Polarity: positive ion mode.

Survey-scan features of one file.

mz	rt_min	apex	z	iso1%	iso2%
186.965	10.96	9.7e1	-	-	-
184.990	10.96	5.0e1	-	-	-
154.993	10.99	5.6e1	-	-	-
154.996	11.09	4.9e1	-	-	-
182.982	11.16	5.2e1	-	-	-
154.990	11.27	4.6e1	-	-	-
149.957	11.33	3.8e1	-	-	-
128.957	11.34	5.1e1	-	-	-
184.989	11.34	5.0e1	-	-	-
182.978	11.35	5.7e1	-	-	-
154.994	11.35	4.0e1	-	-	-
139.993	11.38	5.8e1	-	-	-
154.997	11.38	4.3e1	-	-	-
182.976	11.50	5.5e1	-	-	-
154.994	11.51	5.3e1	-	-	-
335.286	11.55	4.2e1	-	-	-
184.991	11.58	6.6e1	-	-	-
186.969	11.60	7.6e1	-	-	-
139.994	11.60	5.3e1	-	-	-
130.970	11.62	4.7e1	-	-	-
335.284	11.64	3.7e1	-	-	-
186.964	11.68	7.5e1	-	-	-
616.467	11.72	3.6e1	-	-	-
128.957	11.73	4.7e1	-	-	-
154.992	11.75	4.1e1	-	-	-
141.965	11.77	8.1e1	-	-	-
130.972	11.83	4.9e1	-	-	-
616.466	11.86	5.5e1	-	-	-
335.283	11.87	7.3e1	-	-	-
186.966	11.88	7.4e1	-	-	-
485.385	11.89	4.2e1	-	-	-
184.989	11.90	6.5e1	-	-	-
573.443	11.91	3.7e1	-	-	-
366.326	11.92	5.7e1	-	-	-
529.416	11.92	4.2e1	-	-	-
485.398	11.93	4.8e1	-	-	-
542.425	11.94	5.1e1	-	-	-
128.956	11.95	4.7e1	-	-	-
154.998	11.95	3.9e1	-	-	-
572.434	11.97	7.8e1	-	-	-
379.310	11.97	6.5e1	-	-	-
130.974	11.97	4.5e1	-	-	-
445.317	11.97	3.8e1	-	-	-
528.412	11.97	1.2e2	-	-	-
440.362	11.97	1.2e2	-	-	-
186.961	11.99	5.6e1	-	-	-
454.380	12.03	6.6e1	-	-	-
586.452	12.03	4.2e1	-	-	-
130.013	12.04	5.3e1	-	-	-
182.976	12.05	5.8e1	-	-	-
366.332	12.08	5.9e1	-	-	-
154.991	12.08	5.4e1	-	-	-
441.364	12.08	4.2e1	1	39	-
423.339	12.11	4.2e1	-	-	-
380.335	12.11	4.1e1	-	-	-
498.396	12.12	6.3e1	-	-	-
186.965	12.12	6.0e1	-	-	-
140.999	12.13	4.1e1	-	-	-
186.971	12.15	7.7e1	-	-	-
616.464	12.15	5.5e1	-	-	-
529.418	12.15	5.1e1	-	-	-
423.330	12.17	5.1e1	-	-	-
528.413	12.18	1.5e2	-	-	-
572.439	12.19	1.1e2	-	-	-
485.389	12.19	5.7e1	-	-	-
401.292	12.19	4.6e1	-	-	-
454.379	12.20	8.9e1	-	-	-
498.404	12.22	7.6e1	-	-	-
542.426	12.22	4.4e1	-	-	-
484.387	12.23	1.6e2	-	-	-
186.964	12.23	6.5e1	-	-	-
467.354	12.23	3.6e1	-	-	-
423.337	12.24	5.1e1	-	-	-
440.360	12.25	1.5e2	1	31	-
396.336	12.27	9.1e1	1	29	-
379.314	12.27	6.9e1	-	-	-
556.446	12.27	4.3e1	-	-	-
424.361	12.27	3.7e1	-	-	-
379.308	12.28	8.0e1	-	-	-
335.283	12.29	7.9e1	-	-	-
141.965	12.29	6.6e1	-	-	-
115.969	12.30	4.1e1	-	-	-
366.325	12.30	6.1e1	-	-	-
542.423	12.34	3.7e1	-	-	-
528.419	12.35	7.9e1	-	-	-
186.972	12.35	7.2e1	-	-	-
335.282	12.35	5.2e1	-	-	-
454.377	12.37	5.5e1	-	-	-
379.306	12.38	4.5e1	-	-	-
454.382	12.39	5.3e1	-	-	-
600.468	12.41	4.1e1	-	-	-
143.968	12.44	4.3e1	-	-	-
158.008	12.45	8.7e1	-	-	-
223.993	12.46	3.8e1	-	-	-
158.969	12.47	1.0e2	-	-	-
556.437	12.49	4.9e1	-	-	-
279.166	12.51	4.6e1	-	-	-
396.348	12.52	4.3e1	1	33	-
223.994	12.53	4.2e1	-	-	-
143.964	12.55	4.3e1	-	-	-
